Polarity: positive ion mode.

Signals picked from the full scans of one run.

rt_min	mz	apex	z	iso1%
2.11	346.118	8.3e1	-	-
2.12	334.168	1.0e2	-	-
2.16	229.158	1.3e2	-	-
2.26	160.079	1.8e2	-	-
2.27	203.146	7.0e1	-	-
2.32	189.128	7.9e1	-	-
2.47	158.966	8.7e1	-	-
2.55	167.096	1.4e2	-	-
2.55	121.088	1.1e2	-	-
2.60	434.165	9.9e1	1	28
2.61	368.102	1.2e2	-	-
2.65	370.002	7.7e1	1	35
2.65	384.119	7.7e1	-	-
2.71	220.121	4.7e2	-	-
2.71	308.097	1.2e2	-	-
2.73	219.139	2.1e2	-	-
2.77	404.152	1.6e2	1	25
2.85	203.144	1.6e2	-	-
2.86	233.156	1.1e2	-	-
2.92	474.177	6.0e2	1	23
2.93	319.141	6.6e1	-	-
3.00	158.967	9.2e1	-	-
3.03	298.103	2.5e2	-	-
3.05	501.130	2.6e2	1	20
3.09	231.174	9.7e1	-	-
3.12	229.159	8.9e1	-	-
3.13	265.158	8.5e1	-	-
3.14	448.197	7.2e2	1	24
3.19	189.077	1.4e2	-	-
3.20	188.070	7.3e2	-	-
3.21	205.102	2.5e2	1	24
3.23	307.174	1.6e2	1	17
3.26	561.247	3.7e2	1	29
3.30	359.234	1.2e2	-	-
3.34	265.159	2.5e2	-	-
3.34	231.175	2.4e2	-	-
3.46	787.239	8.3e1	1	59
3.50	611.165	1.4e2	1	35
3.55	347.140	8.6e1	-	-
3.56	438.194	1.0e2	-	-
3.59	613.142	9.7e1	1	39
3.60	582.157	2.4e3	1	24
3.60	1161.307	4.0e2	1	62
3.60	580.149	1.5e2	-	-
3.60	563.147	1.5e2	-	-
3.60	613.150	1.2e2	1	32
3.60	1742.463	9.9e1	-	-
3.60	1214.221	9.7e1	1	100
3.60	607.608	9.5e1	2	103
3.61	436.182	1.1e2	1	31
3.61	579.138	1.1e2	-	-
3.63	438.198	8.9e1	-	-
3.64	177.059	1.2e2	-	-
3.70	401.164	1.2e2	-	-
3.71	743.208	7.4e1	-	-
3.76	158.966	1.0e2	-	-
3.77	595.171	1.8e2	1	35
3.77	408.187	8.7e1	-	-
3.77	597.157	8.0e1	-	-
3.79	581.725	7.8e1	-	-
3.80	581.129	7.0e3	-	-
3.80	582.158	3.5e3	1	24
3.80	1161.302	4.4e2	1	50
3.80	1741.449	3.0e2	1	87
3.80	563.145	2.5e2	1	36
3.80	580.148	2.2e2	-	-
3.80	613.147	1.6e2	1	37
3.80	1214.218	1.3e2	1	95
3.81	607.606	7.8e1	-	-
3.81	579.140	1.6e2	-	-
3.82	680.075	7.9e1	-	-
3.83	406.169	1.7e2	-	-
3.83	680.083	7.0e1	-	-
3.85	408.183	1.1e2	1	32
3.85	608.112	9.1e1	-	-
3.86	1163.308	9.5e1	-	-
3.86	634.066	8.4e1	-	-
3.87	1145.315	1.7e2	-	-
3.88	566.162	2.0e3	1	22
3.88	547.150	1.6e2	1	37
3.88	1129.308	7.6e1	-	-
3.89	233.089	1.1e2	-	-
3.92	664.077	1.6e2	-	-
3.92	209.158	1.2e2	-	-
3.92	612.171	3.2e3	1	23
3.92	449.112	2.7e2	1	25
3.92	1221.327	2.0e2	1	69
3.92	610.162	1.9e2	-	-
3.92	643.156	1.2e2	-	-
3.92	1274.243	1.2e2	1	82
3.93	665.090	1.5e2	1	32
3.93	609.151	1.1e2	-	-
3.93	633.149	6.5e1	-	-
3.94	515.145	1.1e2	-	-
3.97	727.215	1.5e2	1	35
3.97	757.225	1.2e2	-	-
3.99	595.169	1.1e3	1	30
4.01	337.059	3.5e2	-	-
4.03	652.813	1.7e2	2	62
4.05	1182.235	1.0e2	-	-
4.05	1747.370	6.9e1	-	-
4.05	592.117	6.8e1	-	-
4.06	566.162	3.6e3	1	21
4.06	547.151	3.6e2	1	31
4.06	1129.313	2.8e2	1	63
4.06	245.190	2.1e2	1	17
4.06	1693.466	2.1e2	1	96
4.06	565.728	1.1e2	-	-
4.08	727.214	1.0e2	-	-
4.08	956.141	9.1e1	-	-
4.08	340.077	6.9e2	-	-
4.08	787.239	1.9e2	1	39
4.08	730.054	1.9e2	-	-
4.08	341.084	1.4e2	-	-
4.08	437.996	9.2e1	1	21
4.08	434.022	6.7e1	-	-
4.10	611.169	1.6e2	1	29
4.11	448.104	1.6e2	-	-
4.11	322.180	7.6e1	-	-
4.12	450.114	9.3e2	1	23
4.12	431.103	1.1e2	-	-
4.14	773.202	2.1e2	1	33
4.15	1129.313	1.2e2	-	-
4.15	618.078	6.8e1	-	-
4.15	592.117	6.5e1	2	39
4.16	565.141	6.1e3	-	-
4.16	566.162	2.5e3	1	23
4.16	547.151	2.8e2	-	-
4.16	1182.241	7.2e1	1	117
4.19	611.160	7.0e1	-	-
4.21	595.168	2.6e3	-	-
4.25	611.170	8.2e1	1	34
4.25	236.184	4.6e2	-	-
4.27	648.082	2.0e2	-	-
4.27	617.160	6.8e1	-	-
4.28	1189.337	8.7e1	1	58
4.29	596.174	4.5e3	1	22
4.29	433.118	5.4e2	1	29
4.29	648.088	1.9e2	-	-
4.29	1242.251	1.7e2	1	98
4.29	595.751	1.6e2	-	-
4.29	596.718	9.2e1	-	-
4.29	1783.512	8.9e1	1	88
4.30	649.093	1.8e2	1	36
4.33	787.235	7.3e1	-	-
4.34	480.227	7.3e2	1	28
4.36	579.177	2.8e2	1	32
4.38	565.162	4.1e2	1	26
4.38	179.073	1.9e2	-	-
4.38	536.234	8.2e1	-	-
4.39	757.204	6.7e2	-	-
4.39	105.036	8.0e1	-	-
4.41	627.783	8.2e1	-	-
4.41	626.182	6.3e3	1	20
4.41	787.215	1.7e3	1	38
4.41	625.776	7.1e2	-	-
4.41	625.892	5.7e2	-	-
4.41	1249.361	1.8e2	-	-
4.42	482.245	4.4e2	-	-
4.42	463.127	4.3e2	1	28
4.42	628.200	2.8e2	1	30
4.42	1873.538	2.0e2	-	-
4.42	1302.270	1.6e2	1	98
4.42	464.128	1.2e2	1	31
4.42	1875.539	9.8e1	-	-
4.44	678.094	2.0e2	-	-
4.44	679.103	1.5e2	1	42
4.45	535.149	4.6e2	-	-
4.47	480.226	6.4e2	1	25
4.47	481.229	1.7e2	-	-
4.48	579.178	2.7e2	-	-
4.50	482.243	3.8e2	1	29
4.52	801.229	2.1e2	1	54
4.52	683.151	1.0e3	1	30
4.52	653.143	1.2e2	1	35
4.52	565.157	7.6e1	-	-
4.53	595.171	6.9e2	1	30
4.53	715.140	6.7e1	-	-
4.54	279.178	1.3e2	-	-
4.56	433.116	7.5e2	1	25
4.57	757.205	4.7e2	1	38
4.58	609.189	1.9e2	1	39
4.59	787.214	1.5e3	1	41
4.59	580.181	9.3e1	-	-
4.62	581.159	2.1e2	1	27
4.62	347.177	6.9e1	-	-
4.63	339.075	5.2e2	-	-
4.65	669.175	2.3e2	1	38
4.65	311.132	9.1e1	-	-
4.66	503.199	2.5e2	1	32
4.66	593.155	1.7e2	1	29
4.68	147.049	1.4e2	-	-
4.71	463.120	2.3e3	-	-
4.71	464.129	5.9e2	1	25
4.73	448.103	1.1e2	-	-
4.73	287.063	9.0e1	-	-
4.74	450.115	5.4e2	1	26
4.75	339.079	1.8e2	-	-
4.75	655.195	7.8e1	1	44
4.76	479.122	6.0e2	1	29
4.84	854.148	1.2e2	-	-
4.85	802.228	9.4e3	1	19
4.85	1601.462	2.2e2	1	94
4.85	855.150	1.3e2	-	-
4.85	1654.367	8.8e1	1	103
4.85	801.895	8.7e1	-	-
4.85	827.688	8.7e1	1	42
4.85	823.217	8.0e1	-	-
4.85	828.178	7.9e1	-	-
4.85	800.220	1.0e2	-	-
4.85	177.059	8.5e1	-	-
4.86	741.208	8.6e2	1	39
4.86	1572.460	8.9e1	-	-
4.88	772.222	4.6e3	1	24
4.88	1595.363	6.9e1	1	47
4.89	824.138	9.3e1	-	-
4.91	655.193	3.4e2	-	-
4.95	515.158	1.2e2	-	-
4.95	207.069	6.5e1	-	-
4.96	579.179	3.6e2	1	29
4.96	579.174	3.9e2	1	27
4.96	567.178	1.0e2	1	38
4.96	581.163	7.9e1	1	26
4.96	355.124	7.1e1	-	-
5.00	595.175	8.8e1	1	32
5.00	700.194	7.0e1	-	-
5.01	671.199	7.0e1	1	52
5.01	671.192	7.9e1	1	35
5.02	510.238	8.4e1	-	-
5.03	639.194	3.3e3	1	32
5.03	565.163	6.8e1	-	-
5.06	609.185	1.3e3	1	30
5.08	130.971	6.6e1	-	-
5.10	577.159	5.8e2	1	26
5.12	625.181	6.5e2	1	32
5.12	317.035	2.5e2	-	-
5.12	741.206	1.3e2	-	-
5.13	569.193	1.5e2	1	31
5.13	552.257	8.1e1	1	31
5.14	595.170	5.1e2	1	30
5.14	787.217	7.2e1	-	-
5.14	552.264	6.7e1	1	38
5.15	801.230	6.7e2	1	37
5.16	771.220	4.3e2	1	46
5.16	594.274	8.2e1	-	-
5.18	639.197	1.5e2	1	35
5.21	433.118	3.1e2	-	-
5.23	353.089	6.9e2	1	17
5.26	859.198	9.2e2	1	41
5.28	829.188	7.2e1	-	-
5.29	985.267	2.9e3	1	43
5.29	494.133	2.1e3	-	-
5.29	495.148	4.7e2	1	19
5.29	492.131	1.4e2	-	-
5.29	331.087	1.2e2	-	-
5.29	588.087	6.8e1	1	33
5.30	1038.186	9.2e1	1	102
5.32	955.256	3.8e2	1	47
5.33	463.122	2.1e3	1	25
5.33	214.180	7.2e2	-	-
5.33	215.189	1.4e2	-	-
5.35	191.148	1.8e2	1	17
5.35	845.218	1.4e2	-	-
5.35	133.104	1.2e2	1	12
5.35	424.123	7.2e1	-	-
5.40	835.272	8.1e1	1	49
5.46	659.202	1.6e2	1	36
5.51	831.237	4.5e2	1	39
5.52	493.137	5.4e2	1	23
5.52	771.216	1.1e2	1	46
5.53	719.223	6.2e2	1	36
5.53	515.157	2.4e2	-	-
5.53	714.213	1.2e2	-	-
5.53	754.265	1.1e2	-	-
5.54	689.211	9.7e2	1	36
5.56	801.227	2.0e2	1	54
5.56	715.198	6.8e1	-	-
5.56	801.233	2.3e2	1	48
5.63	659.202	3.3e2	1	32
5.64	719.225	1.3e2	-	-
5.67	803.249	6.6e1	-	-
5.67	801.229	4.7e2	-	-
5.68	567.172	7.3e1	-	-
5.72	689.212	1.3e3	1	35
5.75	771.221	2.1e2	1	43
5.77	213.153	7.7e1	-	-
5.78	130.972	6.5e1	-	-
5.87	113.967	6.6e1	-	-
6.05	699.198	1.1e2	1	51
6.08	659.204	8.8e1	-	-
6.14	689.215	1.4e2	1	37
6.22	823.348	8.3e1	-	-
6.22	342.322	8.0e1	-	-
6.29	689.212	7.9e1	1	38
6.32	430.133	7.4e1	-	-
6.44	195.144	6.6e1	-	-
6.76	130.970	7.7e1	-	-
6.97	285.174	8.0e1	-	-
7.02	497.144	1.2e2	1	28
7.07	331.080	1.1e3	-	-
7.09	527.161	4.6e2	1	36
7.11	527.157	5.0e2	1	33
7.14	301.075	1.9e2	-	-
7.15	710.374	1.1e3	1	72
7.15	276.209	2.8e2	-	-
7.15	364.138	2.3e2	1	29
7.15	266.065	8.7e1	-	-
7.15	716.384	7.0e1	-	-
7.15	487.352	6.6e1	-	-
7.16	275.198	1.0e3	-	-
7.16	351.218	5.4e2	-	-
7.16	713.383	3.5e2	1	41
7.16	195.141	3.2e2	1	17
7.16	294.219	1.7e2	-	-
7.16	352.230	1.4e2	-	-
7.16	383.157	1.4e2	1	22
7.16	505.356	1.3e2	-	-
7.16	681.420	1.3e2	1	29
7.16	149.136	1.3e2	1	9
7.16	257.193	1.0e2	-	-
7.16	367.188	8.8e1	-	-
7.16	708.378	7.5e1	-	-
7.16	311.226	7.5e1	-	-
7.16	177.133	7.0e1	-	-
7.16	159.120	6.4e1	-	-
7.20	497.149	1.2e2	-	-
7.30	527.160	3.7e2	1	34
7.52	165.130	1.9e2	-	-
7.52	147.120	1.5e2	-	-
7.52	510.192	1.3e2	-	-
7.52	323.089	1.1e2	-	-
7.52	283.067	7.1e1	-	-
7.52	511.204	7.1e1	-	-
7.52	238.072	7.1e1	-	-
7.53	323.084	1.0e2	-	-
7.59	717.416	3.9e2	-	-
7.59	507.374	1.9e2	-	-
7.59	712.407	7.6e1	-	-
7.59	714.405	1.2e3	1	71
7.59	295.227	7.8e2	1	24
7.59	277.219	4.9e2	-	-
7.59	353.234	4.7e2	-	-
7.59	195.140	4.6e2	-	-
7.59	149.135	1.7e2	-	-
7.59	213.153	1.6e2	1	14
7.59	685.457	1.6e2	-	-
7.59	307.092	1.4e2	-	-
7.59	385.173	1.3e2	1	25
7.59	278.226	1.2e2	-	-
7.59	266.066	1.2e2	-	-
7.59	366.151	1.1e2	1	32
7.59	683.472	1.1e2	-	-
7.59	177.131	1.0e2	-	-
7.59	196.147	9.5e1	-	-
7.59	159.121	8.9e1	-	-
7.59	489.366	8.3e1	-	-
7.59	713.420	6.7e1	-	-
7.60	366.156	9.6e1	1	37
7.64	269.183	8.6e1	-	-
7.69	279.097	1.5e2	-	-
7.69	271.089	1.2e2	-	-
7.70	482.236	6.9e2	-	-
7.70	161.133	4.7e2	-	-
7.70	483.241	3.8e2	1	26
7.70	238.068	1.6e2	-	-
7.70	269.089	1.5e2	-	-
7.70	180.151	1.1e2	-	-
7.70	162.141	9.6e1	-	-
7.70	487.242	9.1e1	-	-
7.70	453.281	9.0e1	-	-
7.70	749.312	7.9e1	1	64
7.70	119.088	7.3e1	-	-
7.70	197.159	1.9e2	-	-
7.71	238.070	1.5e2	-	-
7.94	639.258	7.0e1	-	-
7.95	301.258	8.2e1	-	-
7.96	549.312	3.7e2	1	34
7.96	567.320	2.1e2	1	35
7.96	638.246	1.3e2	-	-
7.97	531.303	7.3e1	1	47
8.03	130.971	6.4e1	-	-
8.04	158.966	1.5e2	-	-
8.38	113.967	6.5e1	-	-
8.79	113.967	6.6e1	-	-
9.11	486.104	1.0e2	-	-
9.12	388.186	6.3e2	1	19
9.12	105.072	3.3e2	-	-
9.12	466.229	2.7e2	1	28
9.12	432.242	2.1e2	1	33
9.12	474.254	2.0e2	1	27
9.12	409.170	1.8e2	-	-
9.12	267.128	1.7e2	-	-
9.12	826.277	1.2e2	1	75
9.12	281.106	1.1e2	-	-
9.12	795.344	1.1e2	-	-
9.12	369.173	9.2e1	-	-
9.12	387.176	2.0e3	-	-
9.12	404.212	4.8e2	1	24
9.12	790.388	2.4e2	1	58
9.12	409.165	2.0e2	-	-
